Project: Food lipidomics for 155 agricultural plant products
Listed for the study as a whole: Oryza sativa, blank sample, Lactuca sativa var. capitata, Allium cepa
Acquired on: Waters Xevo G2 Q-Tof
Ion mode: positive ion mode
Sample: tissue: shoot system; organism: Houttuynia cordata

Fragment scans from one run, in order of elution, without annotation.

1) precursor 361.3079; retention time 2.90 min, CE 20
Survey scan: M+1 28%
m/z	relative abundance
361.3058	1000
346.2534	88
196.1051	63
207.1674	58
134.0788	49
180.0833	47
219.1055	47
161.0947	43
235.1645	41
249.1795	40
146.0581	37
347.2589	34
346.2719	34
105.0699	26
121.0631	25
224.1106	25
196.1166	23
219.0916	23
270.2357	23
222.0896	21
194.0952	20
149.0882	16

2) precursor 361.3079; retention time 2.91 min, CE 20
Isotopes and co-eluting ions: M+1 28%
m/z	relative abundance
361.3071	1000
145.0649	144
249.1765	129
109.0273	125
219.1075	117
346.2586	106
346.2413	99
196.1161	97
193.0882	91
119.0857	58
137.0536	57
169.0914	54
181.0952	45
222.0826	43
354.4254	42
219.0830	35
160.0848	34
206.0917	32
308.2319	29
220.1018	28
236.1686	28
143.0764	26

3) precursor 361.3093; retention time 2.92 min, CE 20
m/z	relative abundance
346.2382	1000
137.0604	488
232.1105	448
207.1694	413
219.0968	413
235.1650	328
169.9782	294
146.0646	274
346.2687	234
206.0976	204
196.1163	194
219.1113	184
105.0717	179
167.0732	164
136.0506	149
136.0428	139
249.1791	139
123.0509	134
180.0781	134
163.1538	129
169.0956	124
208.1785	119

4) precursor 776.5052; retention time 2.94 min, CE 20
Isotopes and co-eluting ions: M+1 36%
m/z	relative abundance
589.4349	1000
277.1772	979
635.4741	536
636.5001	421
277.1891	333
278.1798	232
776.4955	228
635.5112	190
590.4655	188
249.1820	185
730.4503	183
637.5251	135
590.4420	134
313.2791	115
591.4751	105
137.0630	103
636.4730	97
591.4223	90
590.4177	87
136.0780	76
589.2683	73
193.1235	71

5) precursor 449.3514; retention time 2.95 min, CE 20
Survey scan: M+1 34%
m/z	relative abundance
365.2570	1000
211.1157	342
365.2420	322
347.2454	313
366.2552	270
449.3465	235
237.0993	154
366.2703	151
212.1273	133
184.1010	94
348.2462	94
252.1215	88
364.2490	87
368.2732	78
210.1064	55
146.0604	45
237.0889	44
210.1227	43
195.0954	41
182.0929	40
118.0665	38
134.0892	37

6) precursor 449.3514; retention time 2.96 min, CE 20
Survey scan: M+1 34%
m/z	relative abundance
365.2571	1000
449.3492	407
366.2625	367
347.2440	236
211.1235	158
280.1511	77
364.2560	74
347.2594	66
169.0873	65
234.1106	61
348.2492	59
197.1037	56
146.0598	43
145.0729	38
184.0974	37
237.0919	35
233.1047	35
195.0943	33
210.1232	32

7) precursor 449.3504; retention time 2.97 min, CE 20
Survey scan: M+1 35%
m/z	relative abundance
365.2570	1000
366.2619	318
449.3534	316
211.1247	216
347.2454	110
237.1012	97
184.1025	96
367.2676	64
210.1084	61
210.1191	59
161.0852	57
212.1278	52
348.2544	49
169.0860	48
146.0585	43
252.1142	40
252.1288	35
365.3980	33
348.2406	32

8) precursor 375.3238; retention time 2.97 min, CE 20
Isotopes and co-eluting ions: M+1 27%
m/z	relative abundance
375.3230	1000
109.0312	35
235.1717	23
109.0981	16
249.1789	16
263.1930	13
123.0395	12
264.2027	12
136.0502	10
123.0468	10
303.1893	9
149.1304	9
105.0680	9
119.0800	8
186.0453	8
109.0594	7
207.1797	7
335.1602	7
208.1866	7
137.0660	7
361.2968	6
236.1750	6

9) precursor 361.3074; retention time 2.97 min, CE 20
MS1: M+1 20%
m/z	relative abundance
361.3074	1000
123.1274	53
109.0310	41
262.2156	38
207.1685	30
102.0872	29
109.0622	28
231.1122	26
235.1613	25
263.1943	25
262.1920	23
302.2047	22
142.0821	20
250.1865	20
107.0828	17

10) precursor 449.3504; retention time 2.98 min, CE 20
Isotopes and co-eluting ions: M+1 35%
m/z	relative abundance
365.2578	1000
366.2627	312
449.3505	263
347.2434	250
211.1257	114
237.1050	73
364.2502	53
211.1153	53
210.1104	49
252.1284	48
184.1007	46
348.2622	46
169.0819	41
195.0920	41
348.2414	36
146.0574	36
367.2652	34
212.1260	33

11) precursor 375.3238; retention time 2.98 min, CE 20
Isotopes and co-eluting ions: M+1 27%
m/z	relative abundance
375.3242	1000
123.0436	56
206.1861	34
249.1915	31
137.0640	11
207.1725	11
107.0464	11
109.0713	11
235.1659	10
123.0803	10
108.0995	9
119.0911	9
149.1361	8
216.9260	8
236.1689	8
249.1761	8
107.0867	8
109.0338	7
134.1068	7
265.1894	6
123.1200	6
133.1042	6

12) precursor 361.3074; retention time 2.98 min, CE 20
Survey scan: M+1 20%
m/z	relative abundance
361.3053	1000
235.1770	240
109.0672	83
118.9498	70
105.0723	57
159.0621	54
249.2577	48
135.1157	42
249.1869	42
249.1709	40
149.0379	38
151.1436	37
195.1200	37
207.1713	37
259.0427	37
358.4413	37
206.1150	35
250.1865	34

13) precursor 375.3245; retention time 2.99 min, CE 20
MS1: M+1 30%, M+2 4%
m/z	relative abundance
375.3226	1000
109.0275	44
123.0443	24
107.0887	17
131.0470	15
235.1541	14
109.0679	13
119.0449	12
368.1170	11
125.0661	11
125.0581	11
163.1155	10
249.2001	8
135.0441	7
133.1000	7
221.1932	7
249.1830	7
263.2061	7
108.0912	7
323.7686	7
250.1965	6
233.1399	6

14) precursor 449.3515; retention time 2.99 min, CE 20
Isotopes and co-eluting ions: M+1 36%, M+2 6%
m/z	relative abundance
365.2544	1000
449.3536	269
366.2643	252
347.2429	202
211.1140	103
366.2505	100
211.1259	88
146.0608	86
234.1184	76
182.0965	61
237.1004	56
252.1108	56
210.1241	55
156.0835	52
365.3885	45
364.2453	41
184.0986	36
367.2717	32
348.2456	32
347.2665	31

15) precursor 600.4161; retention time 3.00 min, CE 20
m/z	relative abundance
221.1485	1000
131.0786	607
165.0903	438
181.1217	287
145.0980	279
285.2201	271
242.2033	263
147.0783	245
203.1467	239
286.1959	232
160.1238	229
365.2477	219
440.2862	210
239.1672	208
207.1319	190
210.1408	184
183.1178	184
520.3528	183
521.3672	166
121.1048	166
352.2440	154
119.0831	153

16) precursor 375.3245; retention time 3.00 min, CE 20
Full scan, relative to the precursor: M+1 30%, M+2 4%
m/z	relative abundance
375.3236	1000
109.0287	29
368.2468	23
225.2030	23
249.1746	22
221.1807	20
109.0231	14
263.2040	14
119.0834	14
207.1808	14
121.0631	11
236.1718	11
123.0447	11
264.2061	10
207.1594	9
263.2186	8
117.0654	8
250.1929	7
235.1595	7
131.0787	6
149.1277	6
136.0505	5

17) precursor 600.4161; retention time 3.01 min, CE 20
m/z	relative abundance
221.1542	1000
307.3249	759
175.1066	727
171.1128	586
159.1131	545
157.0992	543
145.0997	529
147.0819	482
163.1117	464
133.1024	437
165.0940	423
203.1474	378
131.0858	360
171.1186	333
247.1735	311
169.1004	308
352.2419	297
374.3418	295
583.4203	272
107.0820	255
308.6670	250
209.1313	234

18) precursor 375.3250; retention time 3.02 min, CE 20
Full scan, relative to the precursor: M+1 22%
m/z	relative abundance
375.3242	1000
123.0436	93
249.1868	60
263.1929	36
109.0301	30
221.1870	30
133.1013	21
235.1668	20
119.0879	20
110.0720	17
143.0826	16
224.2374	16
207.1780	15
125.0637	14
171.1176	13
361.3222	12
141.1308	11
236.2112	11
237.1762	11
265.9981	11
121.0698	10
357.3008	10

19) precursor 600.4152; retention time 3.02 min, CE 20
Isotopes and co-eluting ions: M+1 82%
m/z	relative abundance
145.0959	1000
221.1560	474
119.0845	413
271.1740	295
352.2515	293
203.1401	263
221.1401	235
157.1055	213
133.1008	210
440.3038	206
353.2465	198
179.1349	194
105.0727	176
131.0864	176
234.1528	175
171.1199	170
159.1155	165
340.2501	160
269.1785	154
600.4141	151
107.0891	139
210.1388	136

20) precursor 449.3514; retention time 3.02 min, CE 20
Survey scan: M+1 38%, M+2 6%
m/z	relative abundance
365.2642	1000
347.2462	250
211.1215	184
367.1200	111
184.0992	108
366.2634	106
348.2515	101
252.1333	90
211.1319	76
348.2700	68
119.0790	66
365.2272	65
237.1029	58
234.1201	43
348.3245	41
366.2541	41
364.2399	38
328.3331	32
287.0417	31
117.0369	31
238.0744	31

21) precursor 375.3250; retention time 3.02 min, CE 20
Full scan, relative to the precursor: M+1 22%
m/z	relative abundance
375.3220	1000
137.1257	120
224.2005	56
249.1971	52
109.0291	43
235.2123	34
361.3080	31
105.0615	29
150.0587	27
287.0429	26
235.1651	23
222.1977	21
206.1358	21
215.1021	19
193.1560	16
263.1893	16
157.1097	15
123.0437	14
136.0515	14
319.2880	14
189.1547	13
107.0501	12

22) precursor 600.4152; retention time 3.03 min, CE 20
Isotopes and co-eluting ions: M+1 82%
m/z	relative abundance
221.1547	1000
145.0996	551
246.1442	396
165.0905	393
119.0867	335
157.1004	295
181.1005	259
183.1178	239
131.0856	208
177.0854	208
175.1487	188
169.1091	185
175.1133	184
171.1187	183
123.0845	180
125.0921	179
217.1240	177
223.1491	172
197.1271	170
520.3628	156
155.0856	154
203.1439	152

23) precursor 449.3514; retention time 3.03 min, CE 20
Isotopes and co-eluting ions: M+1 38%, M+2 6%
m/z	relative abundance
365.2567	1000
347.2431	236
366.2723	190
365.2785	130
165.0620	123
121.1032	104
144.1357	102
139.0763	95
349.9226	86
211.1298	84
347.2693	84
365.1939	63
149.0264	54
348.2591	52
135.1151	50
146.0681	48
156.0922	48
183.0897	48
237.1065	48
252.1320	48
161.0577	45
167.0651	43

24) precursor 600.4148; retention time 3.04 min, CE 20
m/z	relative abundance
221.1516	1000
165.0918	514
107.0865	243
159.1162	220
520.3647	176
187.1337	171
185.1335	164
119.0858	161
222.1591	161
183.1166	160
176.1184	158
209.1309	157
157.1060	153
145.1043	151
287.1949	149
162.1354	145
211.1468	142
223.1456	139
173.1326	138
234.1649	136
352.2514	130
237.1671	125

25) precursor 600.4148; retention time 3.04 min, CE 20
m/z	relative abundance
221.1580	1000
165.0914	344
155.0848	339
159.1160	305
183.1228	292
520.3505	271
299.1936	251
123.0836	227
137.0918	225
157.1051	200
352.2382	182
119.0852	172
299.2084	168
109.0936	167
171.1179	163
189.1230	160
222.1627	147
199.1042	144
211.1452	135
145.0995	128
235.1734	124
353.2222	120

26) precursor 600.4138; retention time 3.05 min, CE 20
m/z	relative abundance
221.1543	1000
165.0927	800
454.2909	354
520.3547	333
119.0874	303
203.1423	294
147.0804	206
222.1552	198
181.1305	170
187.1505	169
121.0967	169
147.1202	163
159.1183	161
211.1458	155
149.0972	154
299.2054	149
125.0990	148
175.1118	147
185.1316	146
171.1171	139
506.3378	134
122.1012	126

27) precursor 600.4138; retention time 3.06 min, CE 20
m/z	relative abundance
221.1560	1000
165.0925	387
209.1273	286
119.0854	281
133.1011	267
203.1385	259
147.1214	236
143.0839	202
222.1589	199
521.3603	178
520.3608	175
301.1490	173
226.1252	172
147.0807	159
145.1053	153
157.0992	148
352.2344	136
197.1255	130
584.3946	130
373.2045	118
203.1473	111
286.1801	106

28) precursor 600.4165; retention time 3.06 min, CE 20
m/z	relative abundance
221.1527	1000
158.1161	366
203.1446	303
189.1265	291
213.1521	283
119.0862	263
520.3497	263
165.0920	258
133.1025	235
147.1120	222
111.0728	221
521.3615	221
352.2360	219
157.1026	210
471.2761	203
257.1584	202
145.1055	199
173.1368	195
173.0963	193
286.1973	193
147.0856	188
160.0872	183

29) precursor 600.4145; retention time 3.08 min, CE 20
m/z	relative abundance
221.1542	1000
165.0897	494
203.1446	356
172.1209	291
159.1160	241
145.1041	213
165.0963	209
173.1342	171
209.1308	160
107.0836	146
520.3636	144
157.1063	142
181.1047	129
521.3433	129
222.1631	120
121.1067	120
600.4106	118
520.3383	115
171.1153	114
279.1717	110
135.0820	108
105.0681	108

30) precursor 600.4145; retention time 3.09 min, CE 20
m/z	relative abundance
221.1505	1000
165.0905	514
221.1630	336
203.1475	317
119.0842	297
157.0973	267
150.1342	178
506.3432	177
440.2910	173
352.2389	168
222.1631	167
145.1005	164
195.1170	161
219.1392	142
520.3584	135
197.1357	124
247.1673	122
171.1185	120
133.1049	117
223.1415	100
185.1307	98
299.2088	95

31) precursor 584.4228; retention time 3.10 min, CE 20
m/z	relative abundance
145.0985	1000
119.0860	929
135.1196	628
109.1022	539
133.1033	461
171.1177	450
185.1335	429
157.0992	424
241.1507	424
159.1123	408
201.1658	403
492.3564	403
584.4272	399
225.1209	398
222.1493	356
371.2619	351
188.1571	330
157.1065	325
134.1059	315
207.1497	293
307.2085	286
273.1561	278

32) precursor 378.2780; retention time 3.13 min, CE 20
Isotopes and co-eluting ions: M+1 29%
m/z	relative abundance
378.2783	1000
360.2628	190
196.1141	107
194.1045	54
361.2605	50
220.1159	49
219.1071	47
360.2813	47
104.0448	43
146.0623	39
361.2809	37
285.2138	27
109.0992	27
219.0968	26
142.0561	24
222.0945	24
167.0746	20
181.0976	20
362.2694	19
194.0940	17
229.1789	16
193.0937	15

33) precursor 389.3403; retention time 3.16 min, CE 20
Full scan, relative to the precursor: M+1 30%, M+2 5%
m/z	relative abundance
389.3406	1000
149.0239	367
109.0281	31
249.1839	27
235.1710	26
263.1963	23
123.0463	21
207.1749	20
109.0119	18
121.0313	15
382.9991	14
150.0229	12
235.2146	11

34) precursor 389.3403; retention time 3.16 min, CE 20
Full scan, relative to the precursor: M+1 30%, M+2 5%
m/z	relative abundance
389.3414	1000
149.0241	336
123.0466	34
109.0296	31
150.0293	31
135.0874	23
207.1740	22
121.0262	20
277.2169	20
235.1762	14
277.2288	13
107.0854	12
235.2121	12
137.0536	11

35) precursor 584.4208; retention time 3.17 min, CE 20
m/z	relative abundance
157.1034	1000
504.3618	449
145.0990	387
221.1502	362
352.2428	351
191.0927	348
133.0649	332
165.0975	302
195.1172	292
119.0901	288
221.1631	287
239.1494	281
165.0857	275
221.1353	259
169.1066	247
159.1098	243
131.0806	239
121.1026	233
241.1679	218
135.1150	216
225.1613	210
207.1435	204

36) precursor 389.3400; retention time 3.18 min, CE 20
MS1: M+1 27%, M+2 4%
m/z	relative abundance
389.3399	1000
149.0223	313
207.1752	40
109.0292	35
167.0361	30
263.1947	24
150.0289	23
125.0668	17
277.2158	17
123.0417	15
250.1949	13
107.0848	13
235.2137	12
119.0912	11
249.1856	11

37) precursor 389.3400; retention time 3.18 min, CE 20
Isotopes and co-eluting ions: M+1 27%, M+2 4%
m/z	relative abundance
389.3413	1000
149.0237	373
109.0245	69
150.0277	41
123.0447	29
235.2088	19
235.1775	13

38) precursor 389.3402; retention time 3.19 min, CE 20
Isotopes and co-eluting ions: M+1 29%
m/z	relative abundance
389.3400	1000
149.0233	369
277.2175	32
123.0449	23
207.1813	20
109.0296	19
235.1749	18
121.0295	16
207.0275	13
121.0617	13
167.0354	12
263.1928	12
145.1024	12
249.1837	12

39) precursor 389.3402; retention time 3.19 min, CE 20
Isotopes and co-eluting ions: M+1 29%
m/z	relative abundance
389.3391	1000
149.0243	425
107.0517	27
249.2204	24
207.1696	22
105.0736	18
109.0284	17
277.1982	17
121.0270	16
263.1999	14

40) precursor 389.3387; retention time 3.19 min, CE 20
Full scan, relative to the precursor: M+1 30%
m/z	relative abundance
389.3390	1000
149.0257	622
121.0212	129
133.0950	35
235.2045	34
109.0630	26
249.1841	23
129.0606	22

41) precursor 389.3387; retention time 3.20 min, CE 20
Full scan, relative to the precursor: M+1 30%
m/z	relative abundance
389.3423	1000
149.0237	807
122.0394	92
150.0290	66
374.2989	37
109.0306	28
124.0527	27
137.0587	27
125.0627	24

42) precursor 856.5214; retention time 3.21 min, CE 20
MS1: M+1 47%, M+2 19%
m/z	relative abundance
335.2556	1000
613.4902	357
261.2188	323
595.4815	314
561.2474	160
614.4823	153
237.1783	146
336.2444	145
614.5048	140
336.2726	137
337.2635	132
243.2109	108
173.1314	105
135.1149	102
596.4570	102
121.1012	98
561.2934	97
209.1188	95
596.4785	93
255.2044	83
259.2013	83
217.1598	82

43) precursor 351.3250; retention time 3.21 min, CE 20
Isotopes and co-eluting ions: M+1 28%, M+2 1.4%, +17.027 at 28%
m/z	relative abundance
155.1423	1000
195.1311	531
105.0699	500
197.1911	484
109.0701	469
121.1002	469
109.1007	438
133.9115	391
112.1119	375
122.0585	328
127.9786	281
143.0894	281

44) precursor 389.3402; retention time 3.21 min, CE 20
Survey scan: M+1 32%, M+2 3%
m/z	relative abundance
149.0236	1000
389.3378	572
121.0284	70
235.2028	45
109.1014	42

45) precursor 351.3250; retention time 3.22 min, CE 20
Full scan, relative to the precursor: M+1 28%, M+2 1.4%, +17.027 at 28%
m/z	relative abundance
155.1456	1000
130.0458	980
122.1089	840
110.1046	800
125.0989	680
336.1623	640
101.0646	620
107.0854	580
123.0800	560
145.0232	560
175.1180	560
163.0323	500
137.1257	460
157.0954	460
155.1044	420
135.8844	400
155.1560	400
173.1099	400
225.1857	400
123.0408	360
141.1276	360

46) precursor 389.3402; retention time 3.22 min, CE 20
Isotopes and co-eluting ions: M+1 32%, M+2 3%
m/z	relative abundance
389.3389	1000
149.0254	902
121.0295	61
167.0340	43
111.1203	34
150.0183	34
167.0253	34
342.2161	34
111.0685	32
129.0605	28

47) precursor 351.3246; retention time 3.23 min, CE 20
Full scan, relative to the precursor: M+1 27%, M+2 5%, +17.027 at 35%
m/z	relative abundance
233.8340	1000
155.1460	764
158.1495	455
156.1352	331
221.0369	322
271.2315	322
211.0200	298
155.1358	273
157.1008	248
236.2046	248
207.0907	240
149.0315	231
163.0367	223
294.1741	207
125.0606	174
169.0945	165
181.0123	149

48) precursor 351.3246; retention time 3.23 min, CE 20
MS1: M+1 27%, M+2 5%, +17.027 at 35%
m/z	relative abundance
165.0757	1000
155.1421	952
119.0873	738
197.1877	500
293.1880	476
141.9806	452

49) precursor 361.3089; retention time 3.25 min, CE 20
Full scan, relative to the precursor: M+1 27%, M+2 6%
m/z	relative abundance
361.3083	1000
235.1725	88
123.0438	56
249.1886	46
119.0827	20
207.1831	20
109.0263	18
207.1723	16
145.1056	16
121.0652	13
236.1638	13
261.1898	13
108.9431	13
109.0663	12
332.3143	10
107.0863	9
208.1805	9
122.1283	8
111.0434	7
208.1705	7
249.2026	7
133.0581	6

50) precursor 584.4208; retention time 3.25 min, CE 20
m/z	relative abundance
161.1339	1000
504.3521	554
157.1009	480
221.1556	432
133.1018	380
119.0851	333
352.2426	324
149.0888	315
190.1380	310
145.1043	267
195.1134	259
215.1749	257
181.1043	251
183.1190	239
199.1441	231
287.1874	227
411.2861	225
117.0716	221
173.1324	219
505.3524	219
171.1172	201
299.1881	199

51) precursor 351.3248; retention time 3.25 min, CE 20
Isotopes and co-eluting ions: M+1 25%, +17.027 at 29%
m/z	relative abundance
137.1325	1000
141.0127	492
247.5393	426
292.1671	328

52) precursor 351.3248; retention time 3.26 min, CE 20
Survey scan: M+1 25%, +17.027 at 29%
m/z	relative abundance
155.1387	1000
183.1726	867
227.0598	689
110.1062	645
137.1384	622
312.3270	511
225.0530	444

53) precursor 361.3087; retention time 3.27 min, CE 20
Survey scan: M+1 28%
m/z	relative abundance
361.3092	1000
235.1695	56
109.0552	39
249.1868	36
109.0290	34
123.0427	31
207.1661	26
207.1759	19
137.0622	16
207.1850	13
249.1741	12
119.0842	11
136.0489	9
250.1944	8
110.0395	7
236.1783	7
208.1788	7
105.0696	6
115.0563	6
261.1786	6
133.1065	5
107.0902	5

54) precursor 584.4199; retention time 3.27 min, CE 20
m/z	relative abundance
504.3651	1000
181.1144	865
131.0865	755
197.1438	670
203.1423	543
221.1552	530
352.2378	499
312.2610	385
119.0880	380
504.2898	380
107.0869	370
175.1472	350
241.2013	341
412.2901	336
145.1041	321
397.2814	268
169.1022	260
220.1377	257
261.1643	255
109.1038	245
171.1146	241
146.1069	230

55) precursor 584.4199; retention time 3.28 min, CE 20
m/z	relative abundance
221.1518	1000
119.0862	891
352.2326	730
175.1464	723
266.0263	691
133.1022	581
145.1077	557
173.1309	545
209.1315	476
134.1077	422
149.0982	414
185.1362	403
147.1084	384
147.0779	355
379.8649	352
265.1597	343
187.1336	301
195.1138	294
172.1216	289
165.0979	285
197.1311	285
203.1509	285

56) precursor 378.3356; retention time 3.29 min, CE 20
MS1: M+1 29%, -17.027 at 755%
m/z	relative abundance
224.1942	1000
224.2044	825
206.1920	568
225.2083	384
225.1945	215
108.0860	147
220.0374	90
138.1386	56
207.1928	56
220.9500	47
206.1595	45
134.0872	41
153.1287	41

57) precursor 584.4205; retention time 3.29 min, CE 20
m/z	relative abundance
119.0851	1000
157.1022	738
320.1936	701
147.1058	603
299.1903	603
107.0811	538
175.1448	444
145.1024	423
135.1144	408
187.1522	400
149.0935	382
111.1185	338
221.1532	326
425.3073	314
504.3606	304
323.2181	288
121.1032	287
181.1265	275
133.1013	270
283.2108	249
412.2944	244
196.1231	242

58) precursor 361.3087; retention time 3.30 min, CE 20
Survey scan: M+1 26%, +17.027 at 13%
m/z	relative abundance
361.3095	1000
109.0297	73
207.1779	41
235.1725	33
249.1842	32
261.1735	31
123.0430	31
133.1058	20
159.1143	12
109.0999	10
208.1682	9
137.0555	8
125.0556	8
250.1882	8
119.0899	7
123.0818	7
125.0641	7
208.1790	6
126.0661	6
206.8270	6
131.0875	6
149.0965	6

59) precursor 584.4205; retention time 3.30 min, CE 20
m/z	relative abundance
504.3618	1000
219.1772	625
122.0996	383
135.0744	360
119.0869	359
133.1009	276
109.1022	272
181.1356	249
119.0930	235
143.0828	226
214.1345	220
173.1266	217
352.2404	203
160.0929	188
107.0896	184
123.0815	184
398.2461	165
185.1329	161
404.3036	161
325.2149	159
197.1393	156
207.1217	155

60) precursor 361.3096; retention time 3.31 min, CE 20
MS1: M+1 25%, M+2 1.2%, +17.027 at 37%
m/z	relative abundance
361.3086	1000
207.1787	74
109.0626	57
119.0870	23
250.1876	22
174.1038	20
109.0346	20
109.0261	20
249.1844	17
123.0427	15
235.1800	15
276.2017	14
250.0499	14
207.1631	12
329.2485	11
125.0587	11
236.1711	10
109.0754	10
136.0484	10
235.1690	9
123.0498	9
179.1173	9

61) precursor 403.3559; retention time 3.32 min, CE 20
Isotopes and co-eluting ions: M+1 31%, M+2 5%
m/z	relative abundance
403.3586	1000
361.3113	236
125.0625	31
129.0166	28
291.2273	28
294.8460	26
375.3313	25
197.1299	22
235.2182	22
237.8132	22
105.0770	21
107.0438	20
175.1057	20
109.1064	19
139.0058	18
146.1022	17
252.2249	17
123.0472	16
217.0892	16
369.3240	16
157.0905	14
149.0854	13

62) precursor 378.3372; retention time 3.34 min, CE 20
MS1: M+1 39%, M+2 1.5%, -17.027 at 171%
m/z	relative abundance
224.1980	1000
225.2055	462
133.0962	250
206.1922	245
267.1418	168
206.1839	162
283.2763	130
305.3415	116
215.1657	106
138.0936	92
196.1685	92
333.3317	75
196.1570	72
198.9388	65

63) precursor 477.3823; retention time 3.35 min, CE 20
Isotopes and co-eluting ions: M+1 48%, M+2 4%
m/z	relative abundance
393.2866	1000
477.3846	339
394.3029	181
375.2766	128
211.1234	98
376.2707	93
212.1241	84
394.2805	81
146.0584	77
211.1002	74
210.1162	52
183.1111	48
392.2818	46
175.1039	43
211.1334	38
184.0984	32
169.0850	32
459.3727	32
